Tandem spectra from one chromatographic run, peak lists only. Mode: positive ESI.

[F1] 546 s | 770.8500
MZ,rel. int.
90.9766,41
158.9641,50
226.9516,100
294.9380,4
362.9266,17
430.9163,4

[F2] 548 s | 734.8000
MZ,rel. int.
77.0153,3
90.9767,60
158.9641,54
226.9516,100
280.0007,4
294.9386,5
362.9269,6
408.4503,5

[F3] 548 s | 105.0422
MZ,rel. int.
58.0655,11
62.9294,6
64.0162,100
64.9275,12

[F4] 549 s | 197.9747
MZ,rel. int.
62.9821,100
90.9763,5
91.0540,6
129.9876,78
181.0659,3

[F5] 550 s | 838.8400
MZ,rel. int.
90.9766,34
158.9642,48
226.9516,100
362.9269,18
430.9124,11

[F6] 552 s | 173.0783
MZ,rel. int.
72.0811,9
90.9768,4
94.8971,2
130.0399,12
130.0612,29
173.0785,100

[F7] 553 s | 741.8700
MZ,rel. int.
62.9823,4
72.9441,4
90.9765,47
129.9876,100
158.9642,46
197.9753,10
226.9514,71
265.9616,83
293.1955,5
299.7501,5
489.7948,6

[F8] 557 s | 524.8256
MZ,rel. int.
133.9137,3
148.1310,3
160.9551,3
184.8890,100
188.8416,3
252.8764,80
320.8633,47
375.9440,3

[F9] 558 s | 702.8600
MZ,rel. int.
90.9766,52
158.9641,59
226.9516,100
294.9384,5
362.9264,15

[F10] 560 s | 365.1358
MZ,rel. int.
62.9822,29
90.9767,70
92.9810,17
129.9877,100
158.9641,16
160.9683,16
184.8900,6
197.9754,5
227.9859,4
365.1364,26

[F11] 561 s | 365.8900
MZ,rel. int.
55.9522,3
62.9821,29
63.9558,3
90.9767,42
92.9811,6
129.9876,100
158.9646,8
160.9693,6
184.8882,7
250.9698,4

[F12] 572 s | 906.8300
MZ,rel. int.
87.9543,2
90.9766,30
102.0820,3
158.9641,40
226.9516,100
238.7763,3
352.3601,3
362.9272,15
430.9138,15

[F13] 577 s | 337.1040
MZ,rel. int.
62.0798,17
90.9766,100
104.1030,19
115.0460,18
158.9646,39
240.0448,18
242.7518,18
337.1046,36

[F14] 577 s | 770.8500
MZ,rel. int.
90.9766,52
158.9641,57
226.9516,100
294.9373,6
362.9273,19
430.9156,6

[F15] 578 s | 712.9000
MZ,rel. int.
57.9258,6
62.9821,8
66.0039,5
90.9765,29
129.9875,100
158.9644,7
166.0068,7
226.9519,14
265.9621,52
289.2510,7
304.9728,26
316.6842,8
319.2956,7

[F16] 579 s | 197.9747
MZ,rel. int.
62.9821,100
71.8953,2
79.9867,2
90.9766,4
91.0540,4
129.9875,86
181.0645,3

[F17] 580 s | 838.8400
MZ,rel. int.
90.9767,35
99.8921,2
151.8146,3
158.9641,52
163.9280,2
226.9515,100
294.9369,3
362.9259,20
375.6674,3
430.9169,9

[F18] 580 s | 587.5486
MZ,rel. int.
129.9875,10
135.9629,7
155.0049,6
317.1633,7
341.3759,6
587.5510,100

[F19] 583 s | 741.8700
MZ,rel. int.
62.9822,6
90.9766,45
129.9875,84
158.9638,49
197.9756,13
226.9516,83
234.1704,4
265.9619,100
317.1915,4
322.2551,4
362.9276,7
401.9358,5
642.7061,4
736.7991,4

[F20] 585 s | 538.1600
MZ,rel. int.
62.9821,17
90.9766,47
91.0574,36
129.9875,100
149.0452,13
158.9641,29
167.0554,50
168.0559,10
197.9748,23
226.9513,22
265.9620,54
299.0609,76
300.0615,64
301.0587,60

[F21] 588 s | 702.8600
MZ,rel. int.
90.9767,49
158.9642,54
226.9518,100
294.9372,2
362.9270,13
430.9133,2

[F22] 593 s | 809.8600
MZ,rel. int.
62.9821,7
90.9768,68
129.9876,100
158.9644,66
160.8049,7
180.1051,6
197.9758,13
223.2410,6
226.0711,6
226.9524,73
265.9621,90
362.9260,8
401.9381,8
731.7543,7

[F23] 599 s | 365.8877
MZ,rel. int.
62.9821,25
90.9768,25
92.9808,4
129.9876,100
158.9647,5
214.9741,4

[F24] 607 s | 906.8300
MZ,rel. int.
90.9769,36
105.9944,5
148.1145,5
158.9642,45
216.1748,5
226.9519,100
301.7590,5
342.9357,5
362.9256,11
430.9159,7

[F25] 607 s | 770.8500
MZ,rel. int.
90.9767,45
158.9641,53
226.9515,100
248.0995,3
362.9261,17
524.7289,2

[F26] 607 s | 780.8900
MZ,rel. int.
90.9766,26
129.9876,100
158.9642,13
197.9757,15
226.9509,34
265.9621,91
304.9727,40
392.3042,8
616.5870,7
745.3242,8

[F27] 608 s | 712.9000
MZ,rel. int.
62.9823,5
90.9766,12
129.9876,100
158.9643,10
189.9707,5
197.9747,24
226.9517,12
228.2589,5
236.9865,7
265.9622,83
304.9735,38
396.4053,5
562.2230,6
582.8258,6

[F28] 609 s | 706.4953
MZ,rel. int.
57.0704,6
90.9769,6
129.9875,18
226.9509,7
265.9610,10
327.0777,7
383.1403,26
439.2048,62
495.2658,100
496.2688,10
551.3294,61
607.3873,35
608.3936,9
663.4497,22

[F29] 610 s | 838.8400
MZ,rel. int.
63.9437,3
65.9272,3
90.9765,34
158.9641,40
226.9516,100
362.9265,16
430.9140,6
483.7832,4

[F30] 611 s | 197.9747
MZ,rel. int.
62.9821,100
90.9767,11
129.9875,97

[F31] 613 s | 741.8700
MZ,rel. int.
62.9823,7
90.9765,53
129.9875,92
158.9642,64
197.9750,21
198.9572,4
226.9517,80
265.9624,100
401.9379,13
451.6953,4
471.3851,4
512.5443,4
536.4343,4
564.2855,4

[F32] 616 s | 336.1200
MZ,rel. int.
62.9821,3
64.9779,3
77.9767,3
90.9767,100
129.9880,5
132.9873,4
158.9644,51
226.9515,33
229.9975,3
291.7386,3
330.8200,4
336.1209,96

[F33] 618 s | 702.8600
MZ,rel. int.
90.9767,54
158.9642,72
226.9515,100
227.9551,3
294.9381,4
362.9267,15
413.7684,2
438.0844,2

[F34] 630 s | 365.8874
MZ,rel. int.
62.9821,33
86.0585,3
90.9765,14
103.1349,4
129.9876,100
184.9900,4
197.9749,7
232.9030,4
299.7816,4
302.6922,4
356.3163,4

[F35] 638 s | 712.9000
MZ,rel. int.
62.9820,10
90.9764,12
114.0950,7
129.9875,100
135.0780,7
158.9644,8
197.9758,24
226.9523,13
236.9876,6
265.9625,58
304.9731,12
342.1841,7
521.3475,6
573.2185,6

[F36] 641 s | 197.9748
MZ,rel. int.
62.9821,100
90.9766,8
129.9876,88

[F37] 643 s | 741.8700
MZ,rel. int.
62.9823,11
90.9766,41
129.9877,100
158.9640,41
188.8212,7
197.9750,14
222.1787,9
226.9515,61
265.9617,97
432.5071,8
518.1425,8
530.6641,9

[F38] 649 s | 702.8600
MZ,rel. int.
89.0036,5
90.9767,62
129.9884,5
158.9641,62
226.9515,100
362.9251,9
490.0814,6
503.2491,5

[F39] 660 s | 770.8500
MZ,rel. int.
90.9765,51
103.8573,7
158.9647,52
226.9519,100
301.3382,6
362.9283,11
381.4172,8

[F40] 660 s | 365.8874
MZ,rel. int.
62.9821,26
66.9234,3
89.0521,3
89.0990,3
90.9767,21
129.9876,100
133.1179,3
141.8268,4
231.9026,4
240.1217,4
309.3642,4
353.8031,4

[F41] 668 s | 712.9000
MZ,rel. int.
62.9821,11
90.9766,10
124.8342,6
129.9875,100
158.9641,9
197.9754,20
226.9516,12
265.9354,7
265.9622,61
304.9743,26
483.3712,6

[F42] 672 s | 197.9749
MZ,rel. int.
62.9821,100
90.9766,9
129.9875,82

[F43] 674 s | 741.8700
MZ,rel. int.
62.9822,5
63.9932,4
69.0240,5
75.9908,4
90.9767,48
129.9873,62
158.9641,36
197.9744,7
226.9521,55
265.9621,100
361.1934,5

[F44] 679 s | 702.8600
MZ,rel. int.
90.9766,55
98.9889,3
124.8343,4
158.9642,70
226.9518,100
246.0275,4
337.6670,4
362.9258,7
569.6313,4
599.8829,4

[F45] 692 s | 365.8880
MZ,rel. int.
62.9821,21
90.9764,23
122.9820,5
129.9876,100
188.1241,4
197.9739,6

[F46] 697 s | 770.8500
MZ,rel. int.
69.9390,5
90.9768,58
124.9110,6
158.9639,58
200.0667,7
226.9517,100
362.9275,9
401.6613,7
415.7164,7
428.7507,7
513.5909,7
555.1471,8

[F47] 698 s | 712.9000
MZ,rel. int.
62.9821,8
67.9897,4
90.9768,10
92.8786,4
92.9774,5
129.9876,100
158.9640,7
197.9738,6
236.9861,6
265.9614,49
304.9728,25
497.8923,8
557.4461,6
670.3307,6

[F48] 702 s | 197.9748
MZ,rel. int.
62.9821,93
72.0006,2
90.9769,5
91.0546,4
129.9877,100
158.1534,3

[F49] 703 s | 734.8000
MZ,rel. int.
69.0522,3
75.9181,3
90.9767,62
158.9642,68
214.8688,3
226.9311,6
226.9516,100
294.9372,4
366.0164,4
527.5835,4
586.2972,4
632.4893,3

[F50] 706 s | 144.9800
MZ,rel. int.
62.9294,17
103.9556,12
121.9662,100
144.9822,4

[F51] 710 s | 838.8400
MZ,rel. int.
90.9766,49
158.9641,59
226.9516,100
227.9548,2
294.9382,3
362.9264,16
430.9137,10

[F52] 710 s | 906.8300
MZ,rel. int.
90.9766,46
158.9641,54
226.9516,100
227.9550,2
294.9380,3
362.9265,16
430.9136,11

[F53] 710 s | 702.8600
MZ,rel. int.
90.9766,55
158.9641,58
226.9516,100
227.9551,2
294.9382,4
362.9265,14
430.9141,3

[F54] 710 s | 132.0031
MZ,rel. int.
62.9295,18
62.9821,3
86.0965,6
88.0044,9
89.0019,4
90.9767,100
97.0095,7
98.0071,3
115.9641,3
121.9662,16

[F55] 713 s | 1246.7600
MZ,rel. int.
90.9769,31
126.1138,4
142.1263,4
158.9640,49
226.9516,100
360.0591,5
362.9264,8
373.8404,5
430.9175,5
531.7443,4
763.3901,5
855.3267,5
863.2073,5
947.1511,5

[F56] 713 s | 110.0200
MZ,rel. int.
72.9373,3
77.9989,5
86.0065,3
87.0041,100
88.0042,9
96.0092,13
97.0095,6

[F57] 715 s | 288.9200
MZ,rel. int.
90.9767,100
204.8718,10
208.8834,12
220.9352,22
222.8840,6
226.8774,9
226.8970,16
236.8783,6
244.8887,15
254.8880,7
264.8730,12
266.8731,13
282.8835,6
284.8835,9

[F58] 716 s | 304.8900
MZ,rel. int.
90.9767,69
202.8994,9
208.8833,10
226.8944,13
228.8779,15
236.8778,5
240.8768,42
253.8807,9
254.8876,6
256.8886,5
258.8871,100
264.8725,17
281.9039,9
282.8824,10

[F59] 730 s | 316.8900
MZ,rel. int.
84.9598,34
88.9527,15
196.9053,52
214.9170,16
224.8997,34
226.9173,32
232.9277,27
242.9105,12
250.9397,11
251.9242,25
252.8950,94
269.9007,13
270.9055,100
292.9145,12

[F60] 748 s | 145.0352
MZ,rel. int.
56.9653,3
62.9295,4
84.9598,100
85.9631,2
97.0075,2
102.9703,25
103.9556,2
120.9809,14
121.9662,22
122.0192,31

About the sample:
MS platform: Q Exactive
Preparation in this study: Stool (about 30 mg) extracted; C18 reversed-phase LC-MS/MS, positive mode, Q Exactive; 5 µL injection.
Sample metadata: run type: standard; method: C18 reversed-phase, positive mode, Q Exactive; material: standard mix
Study: SEED - Hyperbaric
